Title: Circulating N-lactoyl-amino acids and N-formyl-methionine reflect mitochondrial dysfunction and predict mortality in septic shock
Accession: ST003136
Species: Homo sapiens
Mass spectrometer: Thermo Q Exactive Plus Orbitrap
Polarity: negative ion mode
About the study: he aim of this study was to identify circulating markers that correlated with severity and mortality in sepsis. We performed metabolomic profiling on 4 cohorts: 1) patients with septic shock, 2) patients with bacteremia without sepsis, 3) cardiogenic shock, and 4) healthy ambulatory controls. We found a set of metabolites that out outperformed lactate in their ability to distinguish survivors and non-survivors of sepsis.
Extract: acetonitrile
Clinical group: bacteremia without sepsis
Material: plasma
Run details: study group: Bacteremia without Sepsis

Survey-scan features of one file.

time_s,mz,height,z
87,197.155,5.8e6,1
87,141.017,3.2e6,-
88,115.040,5.5e6,1
88,101.061,3.2e6,-
88,344.107,2.2e6,1
88,195.139,1.7e6,1
88,73.030,8.9e5,-
90,171.139,1.3e7,1
90,421.223,1.7e6,1
90,864.576,1.3e6,1
90,866.591,1.3e6,1
90,868.606,9.9e5,1
90,283.109,8.3e5,1
90,137.024,8.0e5,-
91,293.176,1.5e7,1
91,840.576,5.5e6,1
91,193.123,3.1e6,1
91,271.228,1.9e6,1
91,183.139,1.8e6,1
91,157.087,1.7e6,1
91,838.560,9.5e5,1
91,236.105,8.4e5,-
92,169.123,6.1e6,1
92,764.523,2.8e6,1
92,790.536,1.3e6,1
92,788.523,1.0e6,1
93,762.508,5.7e6,1
93,816.576,4.2e6,1
93,738.508,2.8e6,1
93,766.539,2.4e6,1
93,429.301,8.0e5,1
94,157.123,4.9e6,1
94,818.591,1.8e6,1
94,714.508,8.0e5,1
95,143.071,1.2e7,1
95,165.092,7.2e6,1
95,141.017,2.0e6,-
95,167.108,1.6e6,1
95,185.118,1.5e6,1
95,213.150,1.3e6,1
97,143.108,2.2e7,1
97,101.025,2.9e6,1
97,187.134,1.4e6,1
97,885.550,1.1e6,1
97,98.025,8.1e5,-
97,107.050,8.1e5,-
98,182.046,4.6e6,1
99,129.056,1.0e8,1
100,141.017,2.3e6,-
101,602.347,6.5e6,1
101,416.063,5.2e6,1
101,582.378,4.0e6,1
101,353.067,1.9e6,1
101,585.331,1.0e6,1
103,580.362,8.1e6,1
103,578.347,6.4e6,1
103,563.347,1.4e6,1
103,561.331,1.1e6,1
104,554.347,2.4e7,1
104,537.331,4.2e6,1
104,524.278,2.8e6,1
104,500.278,2.4e6,1
104,480.309,1.2e6,1
105,90.019,2.4e6,-
105,87.009,2.3e6,-
105,552.331,1.3e6,1
105,478.294,1.1e6,1
107,146.966,1.1e6,-
107,476.278,9.3e5,1
108,90.019,4.0e6,-
108,87.009,4.0e6,1
111,141.017,2.5e6,-
111,142.062,2.3e6,1
111,114.020,1.1e6,1
112,115.076,8.6e5,-
113,170.068,1.1e6,1
116,115.040,1.9e7,1
122,80.917,1.2e6,-
122,78.919,1.0e6,-
122,85.004,9.5e5,-
126,78.919,5.3e6,-
128,142.917,8.1e5,-
129,72.993,2.1e6,-
130,80.917,6.4e6,-
130,101.025,5.0e6,-
130,121.029,1.2e6,1
130,100.004,9.8e5,1
133,78.919,5.5e6,-
133,211.072,2.2e6,1
134,151.051,4.9e6,1
138,101.025,9.3e6,1
139,554.347,6.2e6,1
139,107.050,1.7e6,-
139,578.346,1.5e6,1
140,131.071,2.0e6,1
140,537.331,1.2e6,1
140,524.278,1.1e6,1
140,500.278,1.0e6,1
144,141.017,3.2e6,-
146,101.061,1.4e6,-
147,143.003,3.9e6,-
150,130.974,1.2e6,-
153,75.009,1.1e6,-
154,143.003,1.5e7,1
154,233.061,1.1e7,1
154,168.012,4.1e6,1
154,163.033,2.0e6,1
154,205.055,1.8e6,1
155,321.041,1.1e8,1
155,251.013,6.9e7,1
155,167.028,5.1e7,1
155,277.051,3.3e7,1
155,907.053,2.2e7,1
155,207.023,1.8e7,1
155,127.008,1.6e7,1
155,90.019,6.4e6,-
155,178.044,3.5e6,1
155,133.041,1.3e6,1
155,691.029,1.1e6,2
155,100.787,9.8e5,-
155,116.928,8.6e5,-
157,87.009,1.2e7,-
157,217.084,9.1e5,1
160,90.019,1.9e7,-
160,87.009,1.8e7,1
160,130.974,2.1e6,1
160,488.999,1.5e6,1
161,141.017,1.8e6,-
164,87.009,1.5e7,1
164,85.005,9.0e5,-
170,87.009,1.5e7,-
170,141.017,2.7e6,-
173,90.019,1.6e7,-
174,117.056,1.3e7,1
174,101.061,1.2e6,-
177,87.009,1.3e7,-
178,131.071,7.9e5,1
179,90.019,1.4e7,-
179,83.025,1.1e6,1
180,87.009,7.9e6,-
184,94.981,9.1e5,-
187,141.017,4.1e6,1
187,111.020,8.6e5,-
188,371.096,2.9e6,1
189,89.025,9.3e5,-
192,92.928,9.3e6,-
192,152.884,9.5e5,-
192,150.887,9.1e5,-
193,279.039,1.2e8,1
193,127.026,1.6e7,1
193,243.062,1.3e7,1
193,191.020,1.0e7,1
193,129.019,7.5e6,1
193,94.925,6.0e6,-
193,135.031,5.5e6,1
193,134.895,2.8e6,-
193,111.020,2.2e6,1
193,488.999,1.9e6,1
193,136.892,8.6e5,-
194,238.049,2.4e6,1
194,221.030,1.1e6,1
194,177.023,8.9e5,1
195,112.052,1.4e7,1
195,89.025,1.7e6,-
195,117.019,1.5e6,-
195,178.051,1.1e6,1
196,239.093,9.7e6,1
196,148.028,7.7e6,1
196,181.051,3.0e6,1
196,85.005,9.7e5,-
196,263.063,8.8e5,1
197,208.935,9.1e5,-
200,92.928,8.1e6,-
205,281.055,6.7e6,1
208,305.055,1.7e6,1
212,89.025,3.7e6,-
214,619.289,8.2e5,1
215,92.035,1.7e6,-
216,198.954,1.2e6,-
216,82.954,1.1e6,-
219,243.135,1.6e6,1
220,241.119,8.9e5,1
221,103.040,3.8e6,-
221,106.059,8.1e5,-
222,263.104,1.2e6,1
222,72.943,9.3e5,-
224,101.024,3.2e6,-
224,102.020,2.2e6,1
224,112.986,9.6e5,-
224,70.946,8.9e5,-
225,215.073,1.7e7,1
225,124.991,1.2e7,1
225,218.092,1.1e7,1
225,214.077,3.8e6,1
225,104.044,3.8e6,1
225,75.009,3.2e6,1
225,217.096,2.5e6,-
225,144.066,1.6e6,1
225,255.233,1.5e6,1
225,221.111,1.5e6,-
225,130.974,1.5e6,-
225,107.062,1.3e6,-
225,151.026,1.2e6,1
225,116.035,1.0e6,1
225,129.036,9.6e5,-
225,300.039,9.1e5,-
225,128.035,8.6e5,-
225,249.043,8.2e5,-
226,89.025,6.4e6,1
226,94.925,4.3e6,-
226,92.035,4.1e6,-
226,102.028,3.1e6,1
226,73.030,1.1e6,-
226,85.005,1.0e6,-
226,129.056,7.9e5,1
231,92.928,1.3e7,-
231,225.024,3.0e6,1
231,101.061,9.8e5,-
231,208.935,8.1e5,-
232,94.925,9.5e6,-
232,144.103,3.5e6,1
232,96.922,1.6e6,-
232,96.970,1.2e6,-
232,162.842,8.8e5,-
232,336.073,8.5e5,-
232,160.935,8.5e5,-
233,92.928,1.3e7,-
233,134.895,7.3e6,-
233,82.954,3.2e6,-
233,136.892,2.4e6,-
233,194.906,1.2e6,-
233,116.929,1.2e6,-
233,84.951,1.2e6,-
233,150.887,9.2e5,-
233,152.884,9.2e5,-
233,135.895,8.3e5,1
235,201.054,9.6e5,1
235,268.801,9.4e5,-
236,117.056,1.4e6,1
239,184.048,7.3e6,1
241,300.039,8.0e5,1
242,141.017,5.3e6,-
244,203.083,1.2e7,1
244,155.010,1.0e6,1
244,111.020,1.0e6,-
244,165.019,8.4e5,-
245,261.041,1.2e6,1
245,87.045,1.2e6,-
245,131.035,1.1e6,-
246,199.038,7.9e6,1
246,264.089,1.8e6,-
246,360.077,1.4e6,-
246,89.021,1.3e6,-
246,261.079,1.3e6,-
246,291.996,1.2e6,-
246,357.066,1.0e6,-
246,174.037,9.9e5,-
247,92.035,5.6e8,1
247,164.072,3.3e7,1
247,190.052,3.1e7,1
247,193.062,2.5e7,-
247,187.042,9.2e6,1
247,189.056,7.5e6,1
247,192.066,6.5e6,1
247,223.082,5.2e6,1
247,186.045,2.4e6,1
247,185.076,1.8e6,-
247,90.019,1.7e6,-
247,182.066,1.6e6,-
247,204.048,1.6e6,-
247,207.058,1.4e6,-
247,163.061,1.2e6,1
247,224.022,1.0e6,-
248,89.025,3.1e8,1
248,103.040,2.7e8,1
248,118.031,8.0e5,-
249,204.067,2.2e7,1
249,201.058,1.3e7,1
249,215.073,6.8e6,1
249,203.071,5.3e6,1
249,200.061,3.5e6,-
249,214.077,2.0e6,1
249,185.043,1.3e6,-
249,218.064,1.2e6,-
249,207.087,1.1e6,-
249,196.082,1.0e6,-
249,229.069,8.8e5,-
251,103.044,1.5e6,-
254,189.040,1.5e7,1
254,90.028,1.8e6,-
255,130.087,8.7e7,1
255,131.091,5.8e6,1
258,130.051,5.9e6,1
258,135.068,2.4e6,-
258,88.041,1.4e6,-
259,119.035,2.6e7,1
259,243.062,1.7e7,1
259,153.030,8.0e5,1
261,89.025,1.1e7,-
261,141.017,6.6e6,-
263,183.016,1.9e7,1
263,218.103,5.0e6,1
263,140.010,8.6e5,1
264,165.005,1.7e6,1
265,149.045,2.3e6,1
265,83.025,1.2e6,-
265,101.061,1.0e6,-
266,130.087,4.6e7,1
267,92.035,1.2e7,-
267,128.072,8.3e5,1
269,141.017,7.0e6,-
269,103.040,4.7e6,-
270,160.061,7.1e6,1
270,256.059,3.0e6,1
270,187.038,1.1e6,1
271,74.025,3.9e6,1
271,151.061,3.0e6,1
271,148.044,1.8e6,-
271,144.067,9.4e5,1
272,116.035,5.7e7,1
272,255.060,3.0e6,-
272,75.009,1.8e6,1
272,337.125,1.6e6,1
272,130.051,1.3e6,1
272,173.994,1.1e6,1
272,198.038,8.8e5,1
274,141.017,6.4e6,-
274,148.044,4.1e6,-
274,138.017,1.4e6,1
274,77.021,1.0e6,-
274,82.954,8.6e5,-
275,144.030,9.4e5,1
278,151.007,1.1e6,1
283,204.014,8.7e5,1
286,139.026,1.2e7,1
286,165.005,1.0e7,1
287,182.032,1.0e8,1
287,180.067,1.1e7,1
287,387.053,6.1e6,1
287,592.074,2.6e6,1
287,365.071,1.2e6,1
288,89.025,4.3e6,-
288,96.021,2.3e6,1
288,183.029,1.9e6,1
292,199.969,9.9e6,1
292,329.029,2.0e6,1
292,83.025,1.4e6,-
292,146.082,1.2e6,-
293,116.072,6.1e7,1
294,128.035,3.5e7,1
294,146.046,7.0e6,1
294,271.004,3.8e6,1
294,249.022,2.0e6,-
295,308.099,2.9e6,1
295,126.003,1.8e6,-
295,129.039,1.7e6,1
295,281.067,9.8e5,1
296,105.019,2.0e6,-
296,101.061,9.1e5,-
298,255.087,9.7e5,1
299,119.035,2.2e6,-
300,180.034,2.4e6,1
300,360.097,9.9e5,1
301,141.017,1.2e7,1
301,92.035,9.9e6,-
301,314.119,1.6e6,1
301,160.061,1.5e6,-
301,163.025,1.4e6,1
301,142.051,1.1e6,-
301,291.103,8.4e5,-
302,124.007,5.5e7,1
302,114.056,2.1e7,1
302,105.019,1.2e7,1
302,74.024,8.9e6,-
302,71.014,7.9e6,-
302,304.071,1.9e6,1
302,79.957,9.6e5,-
302,103.004,9.2e5,-
302,196.059,8.8e5,-
303,105.038,1.3e7,-
303,294.120,7.6e6,1
303,300.139,6.8e6,1
303,149.045,2.8e6,-
303,310.091,2.0e6,-
303,125.024,1.3e6,-
303,175.072,1.2e6,-
303,242.052,9.3e5,-
303,285.083,9.3e5,1
303,248.072,8.0e5,-
305,215.033,5.0e7,1
305,221.053,4.6e7,-
305,223.050,1.5e7,-
305,181.072,5.0e6,1
305,136.052,5.0e6,-
305,220.050,3.1e6,-
305,171.077,1.9e6,1
305,177.040,1.7e6,1
305,351.141,1.5e6,1
305,357.161,1.4e6,-
305,199.098,1.3e6,-
